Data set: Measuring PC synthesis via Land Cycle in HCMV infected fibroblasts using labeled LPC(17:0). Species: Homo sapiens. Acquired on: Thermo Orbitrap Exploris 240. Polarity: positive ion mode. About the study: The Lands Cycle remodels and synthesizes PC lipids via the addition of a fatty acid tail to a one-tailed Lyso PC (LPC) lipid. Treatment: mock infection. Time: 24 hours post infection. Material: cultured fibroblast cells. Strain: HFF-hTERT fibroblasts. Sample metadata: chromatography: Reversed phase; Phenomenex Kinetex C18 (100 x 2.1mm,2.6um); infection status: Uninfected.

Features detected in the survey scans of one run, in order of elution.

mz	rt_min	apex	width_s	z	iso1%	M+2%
425.0418	1.91	1.3e5	23	-	-	-
446.2748	1.91	9.9e4	20	-	-	-
639.1705	1.91	9.7e4	19	-	-	-
1042.2884	1.91	8.4e4	3	-	-	-
548.6102	1.91	6.6e4	6	-	-	-
217.0194	1.92	9.6e5	29	-	-	-
349.1233	1.92	1.4e5	16	-	-	-
412.2409	1.92	1.2e5	6	-	-	-
243.0758	1.92	1.1e5	11	-	-	-
292.9987	1.92	1.0e5	21	-	-	-
267.1570	1.92	1.0e5	4	-	-	-
433.2196	1.92	8.8e4	24	-	-	-
334.9550	1.92	6.3e4	9	-	-	-
274.2740	1.93	3.5e5	5	-	-	-
221.1173	1.93	1.1e5	26	-	-	-
219.0163	1.93	1.1e5	21	-	-	-
502.1256	1.93	1.1e5	15	-	-	-
453.1054	1.94	4.2e5	19	-	-	-
489.2253	1.94	1.6e5	4	-	-	-
333.1673	1.94	1.3e5	16	-	-	-
213.0245	1.95	4.6e5	29	-	-	-
996.2550	1.95	4.4e5	8	1	62	-
311.1853	1.95	3.3e5	8	-	-	-
1041.2853	1.95	1.5e5	26	-	-	-
323.0953	1.95	1.2e5	18	-	-	-
277.1796	1.95	1.2e5	27	-	-	-
317.1723	1.95	1.1e5	3	-	-	-
407.0313	1.95	1.1e5	11	-	-	-
517.1699	1.95	9.0e4	5	-	-	-
223.0940	1.95	8.0e4	6	-	-	-
361.0801	1.96	4.0e5	25	-	-	-
346.9737	1.96	3.3e5	26	-	-	-
483.3524	1.96	1.6e5	6	-	-	-
516.1413	1.96	1.2e5	11	-	-	-
484.2703	1.96	8.9e4	4	-	-	-
409.2219	1.96	8.5e4	5	-	-	-
233.0318	1.97	1.5e5	23	-	-	-
576.1080	1.97	7.3e4	11	-	-	-
456.3320	1.98	1.4e5	7	-	-	-
237.1848	1.98	9.5e4	8	-	-	-
516.2227	1.99	2.2e5	11	-	-	-
369.1520	1.99	1.0e5	15	-	-	-
418.2587	1.99	8.7e4	9	-	-	-
1001.2110	1.99	8.7e4	6	-	-	-
347.0644	2.00	8.8e5	30	-	-	-
444.2404	2.00	8.4e5	12	-	-	-
484.2879	2.00	7.4e5	7	1	24	-
558.4211	2.00	6.3e5	28	1	39	-
435.2146	2.00	4.8e5	10	1	32	-
461.2105	2.00	4.7e5	11	1	25	-
499.3821	2.00	3.6e5	9	-	-	-
483.2920	2.00	3.4e5	11	-	-	-
524.3750	2.00	3.3e5	11	1	42	-
1040.2822	2.00	3.3e5	15	-	-	-
879.2107	2.00	2.9e5	23	-	-	-
219.1748	2.00	2.1e5	5	-	-	-
310.1336	2.00	1.8e5	4	-	-	-
454.2969	2.00	1.6e5	8	-	-	-
384.2956	2.00	1.6e5	26	-	-	-
389.1118	2.00	1.4e5	14	-	-	-
411.0262	2.00	1.3e5	30	-	-	-
482.3281	2.00	1.1e5	8	-	-	-
277.9856	2.00	1.1e5	6	-	-	-
406.2801	2.00	9.5e4	13	-	-	-
458.2918	2.00	7.6e4	10	-	-	-
425.3108	2.01	2.6e5	11	-	-	-
952.2293	2.01	1.2e5	20	-	-	-
460.2143	2.01	1.2e5	6	-	-	-
293.1741	2.01	8.8e4	10	-	-	-
453.0735	2.01	8.4e4	6	-	-	-
489.2431	2.02	4.7e5	9	1	28	-
417.2248	2.02	1.3e5	9	-	-	-
499.0240	2.02	1.0e5	6	-	-	-
998.2610	2.02	8.4e4	3	-	-	-
454.1074	2.02	7.9e4	4	-	-	-
362.0811	2.02	7.5e4	8	-	-	-
498.3787	2.03	7.1e5	24	-	-	-
311.1296	2.03	2.8e5	9	-	-	-
379.2480	2.03	2.6e5	14	-	-	-
847.3511	2.03	1.5e5	15	-	-	-
349.0613	2.03	1.2e5	17	-	-	-
399.2647	2.03	7.7e4	7	-	-	-
477.1988	2.05	1.2e5	6	-	-	-
376.0962	2.05	8.3e4	4	-	-	-
488.2473	2.06	2.4e5	8	-	-	-
485.0083	2.06	9.5e4	8	-	-	-
465.0323	2.07	1.2e5	14	-	-	-
205.1225	2.07	1.2e5	7	-	-	-
304.2998	2.09	3.0e5	22	-	-	-
537.1658	2.09	7.8e4	5	-	-	-
387.0977	2.10	5.8e5	29	-	-	-
424.0512	2.10	1.0e5	7	-	-	-
265.1799	2.10	9.2e4	6	-	-	-
305.3031	2.12	8.0e4	6	-	-	-
834.2404	2.12	7.3e4	7	-	-	-
792.1617	2.14	9.1e5	15	-	-	-
404.1241	2.14	5.0e5	29	-	-	-
880.2142	2.14	1.5e5	4	-	-	-
892.2657	2.14	1.2e5	3	-	-	-
209.1173	2.14	1.1e5	18	-	-	-
343.2955	2.14	8.2e4	9	-	-	-
409.0795	2.15	3.1e5	14	-	-	-
760.1879	2.15	2.1e5	35	-	-	-
288.9219	2.15	9.5e4	8	-	-	-
342.0690	2.15	8.2e4	6	-	-	-
833.2408	2.17	1.3e5	4	-	-	-
794.1671	2.17	8.5e4	4	-	-	-
616.4626	2.18	6.4e5	28	-	-	-
836.1877	2.19	2.3e5	13	-	-	-
405.1262	2.19	9.2e4	4	-	-	-
423.0478	2.20	3.2e5	16	-	-	-
309.1310	2.20	1.1e5	6	-	-	-
249.1824	2.21	7.7e5	10	1	16	-
208.2060	2.21	1.7e5	8	-	-	-
612.1834	2.21	8.8e4	4	-	-	-
214.9176	2.21	8.7e4	5	-	-	-
793.1645	2.23	2.7e5	11	-	-	-
221.1901	2.23	9.9e4	6	-	-	-
645.1481	2.24	4.1e5	27	-	-	-
766.9748	2.24	1.4e5	5	-	-	-
568.1447	2.24	1.3e5	7	-	-	-
525.3786	2.24	1.2e5	4	-	-	-
1233.3278	2.24	1.1e5	12	-	-	-
436.2697	2.24	1.0e5	9	-	-	-
486.2121	2.25	5.8e5	20	1	30	-
488.1913	2.25	4.5e5	21	-	-	-
687.2018	2.25	2.2e5	4	-	-	-
493.1469	2.25	1.3e5	3	-	-	-
1039.3931	2.25	1.1e5	5	-	-	-
659.1158	2.26	1.1e5	6	-	-	-
273.0910	2.27	1.2e5	16	-	-	-
232.0347	2.27	9.7e4	5	-	-	-
418.2587	2.28	1.2e5	4	-	-	-
1027.2261	2.29	9.5e5	8	1	54	19
683.2161	2.29	2.9e5	16	-	-	-
1188.2979	2.29	2.2e5	13	-	-	-
1232.3239	2.29	2.1e5	6	-	-	-
903.2679	2.30	5.1e5	9	-	-	-
719.0446	2.30	4.4e5	34	1	41	-
471.1647	2.30	4.2e5	17	1	41	-
711.0137	2.30	3.1e5	6	-	-	-
580.1424	2.32	7.9e5	27	-	-	-
1233.2009	2.32	7.8e5	26	-	-	-
341.0655	2.32	3.4e5	27	-	-	-
996.3702	2.32	3.2e5	14	-	-	-
723.2841	2.32	2.3e5	30	-	-	-
223.0638	2.32	2.2e5	7	-	-	-
536.1653	2.32	2.0e5	13	-	-	-
441.2246	2.32	1.6e5	9	-	-	-
715.0328	2.32	1.3e5	6	-	-	-
616.0931	2.33	7.6e5	34	-	-	-
375.0958	2.33	3.9e5	33	-	-	-
640.1927	2.34	8.6e5	25	1	21	-
1214.3127	2.34	3.5e5	15	-	-	-
1191.2162	2.34	2.9e5	8	-	-	-
995.3669	2.35	7.0e5	6	-	-	-
664.2388	2.35	6.8e5	15	-	-	-
760.2208	2.35	4.0e5	38	1	45	-
598.1711	2.35	3.7e5	21	-	-	-
307.2479	2.35	3.4e5	15	-	-	-
481.2103	2.35	1.8e5	11	-	-	-
207.0652	2.35	1.6e5	9	-	-	-
1221.2749	2.36	3.2e5	12	-	-	-
675.5081	2.36	2.7e5	16	-	-	-
650.2227	2.36	2.1e5	29	-	-	-
602.1240	2.37	4.4e5	23	-	-	-
524.3751	2.37	2.5e5	12	-	-	-
658.0780	2.38	5.5e5	31	-	-	-
659.0714	2.38	4.5e5	38	-	-	-
709.0162	2.38	2.5e5	22	-	-	-
617.4661	2.38	1.8e5	14	-	-	-
428.1418	2.38	1.2e5	6	-	-	-
682.2127	2.39	6.9e5	18	-	-	-
674.5045	2.39	5.5e5	23	-	-	-
1173.2954	2.39	4.8e5	14	-	-	-
1235.2021	2.39	4.8e5	24	1	55	-
722.2803	2.39	4.2e5	33	-	-	-
986.2092	2.39	3.8e5	14	-	-	-
680.2604	2.39	3.5e5	28	-	-	-
687.1685	2.39	2.9e5	14	-	-	-
1215.3167	2.39	2.5e5	14	-	-	-
904.2717	2.39	2.3e5	3	-	-	-
1189.3001	2.39	1.3e5	3	-	-	-
1220.2718	2.40	6.3e5	24	-	-	-
219.1745	2.40	2.3e5	5	-	-	-
399.1779	2.40	2.0e5	14	-	-	-
997.2586	2.41	1.9e5	6	-	-	-
1285.1431	2.41	1.8e5	21	-	-	-
787.0326	2.42	2.1e5	36	-	-	-
720.0476	2.42	1.3e5	4	-	-	-
1237.2117	2.43	3.0e5	26	-	-	-
608.1756	2.43	1.8e5	4	-	-	-
442.2873	2.43	1.6e5	8	-	-	-
245.0508	2.44	1.5e5	16	-	-	-
651.0572	2.45	3.1e5	28	-	-	-
637.2109	2.45	2.7e5	23	-	-	-
472.1685	2.45	1.1e5	4	-	-	-
730.0774	2.46	2.1e5	41	-	-	-
445.1684	2.46	1.6e5	18	-	-	-
367.2379	2.47	4.6e5	12	-	-	-
665.2422	2.47	2.5e5	27	-	-	-
478.3160	2.47	1.1e5	5	-	-	-
487.2147	2.47	1.1e5	8	-	-	-
273.0910	2.48	7.9e5	38	-	-	-
636.2074	2.48	5.3e5	40	-	-	-
874.2551	2.48	5.1e5	18	-	-	-
536.1655	2.48	2.3e5	4	-	-	-
1179.2552	2.48	2.0e5	26	-	-	-
436.2693	2.48	1.9e5	7	-	-	-
1188.2971	2.48	1.8e5	16	1	88	-
600.1364	2.48	9.8e4	6	-	-	-
444.1653	2.49	5.4e5	27	-	-	-
859.0313	2.49	1.9e5	16	-	-	-
904.2717	2.49	1.2e5	6	-	-	-
1234.2045	2.50	4.9e5	24	-	-	-
550.1703	2.50	3.0e5	21	-	-	-
1233.3292	2.51	1.5e5	5	-	-	-
427.1387	2.52	3.8e5	25	-	-	-
372.2743	2.53	1.4e5	17	-	-	-
211.1693	2.54	1.4e5	19	-	-	-
732.5466	2.55	3.3e5	11	-	-	-
533.1438	2.55	2.3e5	18	-	-	-
489.1546	2.55	1.7e5	8	-	-	-
355.0697	2.57	1.7e5	4	-	-	-
667.1033	2.58	7.4e5	41	-	-	-
274.0944	2.58	1.7e5	31	-	-	-
660.0751	2.59	1.8e5	19	-	-	-
721.0431	2.59	1.7e5	22	-	-	-
208.2060	2.59	1.2e5	14	-	-	-
506.1810	2.59	1.2e5	15	-	-	-
797.0613	2.60	2.3e5	39	-	-	-
1067.3015	2.60	1.3e5	25	-	-	-
952.2288	2.60	1.3e5	4	-	-	-
210.1933	2.61	3.1e5	36	-	-	-
221.1173	2.61	1.8e5	7	-	-	-
715.0322	2.61	1.2e5	6	-	-	-
442.3374	2.61	1.1e5	12	-	-	-
832.2359	2.62	9.9e5	22	1	33	-
791.0440	2.62	2.2e5	26	-	-	-
720.0476	2.62	1.6e5	13	-	-	-
1232.3235	2.62	1.5e5	13	-	-	-
293.1746	2.62	1.4e5	8	-	-	-
637.1904	2.62	1.3e5	13	-	-	-
653.0550	2.62	1.1e5	16	-	-	-
1025.2459	2.62	9.6e4	8	-	-	-
1192.2192	2.63	2.2e5	6	-	-	-
617.0917	2.63	2.1e5	30	-	-	-
641.1040	2.63	1.4e5	9	-	-	-
478.3160	2.63	1.3e5	11	-	-	-
761.2205	2.64	1.6e5	11	-	-	-
428.1422	2.64	1.1e5	9	-	-	-
341.1537	2.64	9.9e4	5	-	-	-
837.1912	2.65	2.6e5	10	-	-	-
280.2634	2.65	1.6e5	28	-	-	-
733.5495	2.65	1.4e5	12	-	-	-
855.0197	2.65	1.3e5	14	-	-	-
431.1238	2.65	1.1e5	7	-	-	-
298.2739	2.65	9.4e4	4	-	-	-
680.2347	2.65	9.1e4	11	-	-	-
676.2387	2.66	2.7e5	29	-	-	-
484.2693	2.66	1.3e5	8	-	-	-
489.2433	2.66	1.1e5	4	-	-	-
332.9578	2.66	1.1e5	8	-	-	-
684.0938	2.67	3.3e5	27	1	45	-
1295.1737	2.67	1.3e5	18	-	-	-
760.1910	2.67	7.0e4	10	-	-	-
914.3228	2.68	5.0e5	7	1	48	-
1066.2976	2.68	1.9e5	11	-	-	-
813.2034	2.68	1.8e5	11	-	-	-
537.1653	2.68	1.4e5	12	-	-	-
484.2546	2.68	1.3e5	16	-	-	-
272.1069	2.68	1.3e5	8	-	-	-
687.1688	2.68	1.2e5	7	-	-	-
384.2749	2.68	1.1e5	6	-	-	-
284.2948	2.68	1.1e5	8	-	-	-
669.1095	2.68	9.2e4	6	-	-	-
663.0925	2.69	1.7e5	13	-	-	-
418.2589	2.69	1.5e5	19	-	-	-
616.1769	2.69	1.3e5	21	-	-	-
608.1759	2.69	1.3e5	16	-	-	-
903.2682	2.69	9.8e4	3	-	-	-
729.0736	2.70	5.5e5	39	-	-	-
1233.3265	2.70	1.0e5	7	-	-	-
282.9050	2.70	9.2e4	6	-	-	-
788.0350	2.72	9.7e4	11	-	-	-
381.1673	2.72	9.1e4	6	-	-	-
359.2048	2.72	7.4e4	14	-	-	-
781.0155	2.73	1.5e5	7	-	-	-
245.0508	2.73	9.2e4	14	-	-	-
859.0315	2.74	1.3e5	9	-	-	-
916.3293	2.75	8.1e4	7	-	-	-
209.0961	2.75	6.8e4	15	-	-	-
668.1069	2.76	2.8e5	29	-	-	-
865.0482	2.76	1.3e5	11	-	-	-
214.9176	2.76	1.0e5	30	-	-	-
1189.3009	2.76	1.0e5	3	-	-	-
641.1619	2.76	6.6e4	5	-	-	-
251.2006	2.77	1.1e5	12	-	-	-
1381.3430	2.77	8.5e4	16	-	-	-
407.1966	2.77	6.9e4	13	-	-	-
1232.3246	2.77	6.8e4	6	-	-	-
851.1581	2.79	9.6e4	5	-	-	-
996.2546	2.79	8.2e4	9	-	-	-
725.0621	2.79	7.3e4	15	-	-	-
669.1091	2.80	1.2e5	6	-	-	-
412.1520	2.80	8.9e4	27	-	-	-
445.1684	2.80	6.8e4	8	-	-	-
237.1849	2.81	2.2e5	30	-	-	-
793.1644	2.81	2.1e5	11	-	-	-
790.5885	2.81	1.3e5	16	-	-	-
372.2746	2.81	7.2e4	10	-	-	-
219.1745	2.82	8.5e4	17	-	-	-
389.1114	2.82	8.2e4	14	-	-	-
390.1701	2.83	3.4e5	35	-	-	-
1424.3657	2.83	1.3e5	8	1	80	-
237.2213	2.83	9.2e4	12	-	-	-
1029.2329	2.83	8.3e4	8	-	-	-
530.2382	2.83	6.7e4	15	-	-	-
870.2969	2.84	2.2e5	9	1	56	-
807.1320	2.84	1.0e5	9	-	-	-
798.0647	2.84	9.8e4	14	-	-	-
617.1803	2.84	8.5e4	7	-	-	-
429.0891	2.84	6.8e4	8	-	-	-
489.2249	2.86	9.1e4	13	-	-	-
235.1692	2.87	3.3e5	50	-	-	-
219.2107	2.87	7.9e4	44	-	-	-
332.3312	2.88	4.9e5	35	1	28	-
900.3075	2.88	7.3e4	10	-	-	-
201.2043	2.89	1.3e5	5	-	-	-
617.0934	2.89	9.1e4	6	-	-	-
200.2009	2.90	5.0e5	37	-	-	-
315.1955	2.90	1.6e5	14	-	-	-
769.1774	2.90	6.8e4	8	-	-	-
296.2584	2.91	8.9e4	35	-	-	-
302.3053	2.91	6.5e4	7	-	-	-
516.2434	2.92	6.8e4	12	-	-	-
345.1850	3.03	5.1e5	38	-	-	-
251.1430	3.03	1.4e5	29	-	-	-
796.5420	3.03	8.7e4	25	-	-	-
327.1744	3.03	7.4e4	33	-	-	-
367.1669	3.04	9.4e4	26	-	-	-
486.2123	3.07	1.8e5	26	-	-	-
469.1858	3.08	7.9e4	31	-	-	-
346.1883	3.11	1.4e5	39	-	-	-
752.5160	3.12	1.3e5	29	-	-	-
709.4931	3.13	7.7e4	25	-	-	-
383.2042	3.14	4.6e5	29	1	23	-
259.1540	3.14	1.7e5	25	1	21	-
267.1720	3.14	7.2e4	25	-	-	-
1027.2267	3.15	3.5e5	26	1	56	23
361.2222	3.17	6.5e5	25	1	22	-
664.4633	3.17	2.1e5	27	1	35	-
708.4896	3.17	1.6e5	30	-	-	-
462.3425	3.17	1.3e5	12	1	28	-
1106.3658	3.17	8.7e4	12	-	-	-
446.3053	3.17	6.5e4	30	-	-	-
636.2078	3.18	5.9e5	33	-	-	-
620.4370	3.18	1.8e5	30	1	39	-
301.1410	3.21	6.9e4	28	-	-	-
642.1666	3.21	6.8e4	18	-	-	-
417.3364	3.22	7.8e4	37	-	-	-
282.2791	3.23	1.6e5	52	-	-	-
576.4108	3.24	1.4e5	28	-	-	-
619.1809	3.24	7.0e4	25	1	36	-
637.2112	3.25	2.3e5	30	-	-	-
300.2897	3.25	8.0e4	50	-	-	-
641.1631	3.26	1.6e5	26	-	-	-
293.2088	3.27	7.4e4	42	-	-	-
399.2508	3.31	1.8e5	27	1	21	-
468.3085	3.35	3.3e5	44	-	-	-
532.3844	3.35	1.0e5	28	1	41	-
356.2796	3.56	1.2e5	33	1	20	-
870.2970	3.57	2.5e5	42	-	-	-
542.3242	3.57	8.4e4	41	-	-	-
789.2119	3.58	2.3e5	39	-	-	-
469.3120	3.58	8.3e4	37	-	-	-
808.1360	3.59	8.4e4	41	-	-	-
769.1753	3.62	1.4e5	33	1	53	-
794.1671	3.63	1.0e5	39	1	20	-
853.1290	3.63	8.3e4	38	-	-	-
807.1324	3.64	1.9e5	40	-	-	-
859.1461	3.64	1.2e5	37	1	49	23
876.1356	3.64	8.0e4	26	1	50	-
921.1164	3.64	7.6e4	38	-	-	-
371.1628	3.64	7.5e4	51	-	-	-
849.1177	3.64	7.4e4	14	-	-	-
500.2773	3.65	1.9e5	52	1	30	-
793.1646	3.67	4.2e5	40	-	-	-
522.2592	3.67	7.6e4	49	-	-	-
1216.3197	3.74	1.2e5	33	1	30	-
288.9220	3.91	1.3e5	83	-	-	-
528.2724	3.98	1.1e5	40	-	-	-
516.3061	4.00	6.5e4	28	-	-	-
310.1591	4.01	6.5e4	28	-	-	-
298.2740	4.02	7.3e4	33	-	-	-
404.2361	4.04	1.0e5	20	-	-	-
452.2772	4.05	6.8e4	30	-	-	-
403.2328	4.10	3.7e5	23	-	-	-
1214.3132	4.10	3.2e5	37	1	82	-
425.2146	4.10	2.8e5	24	-	-	-
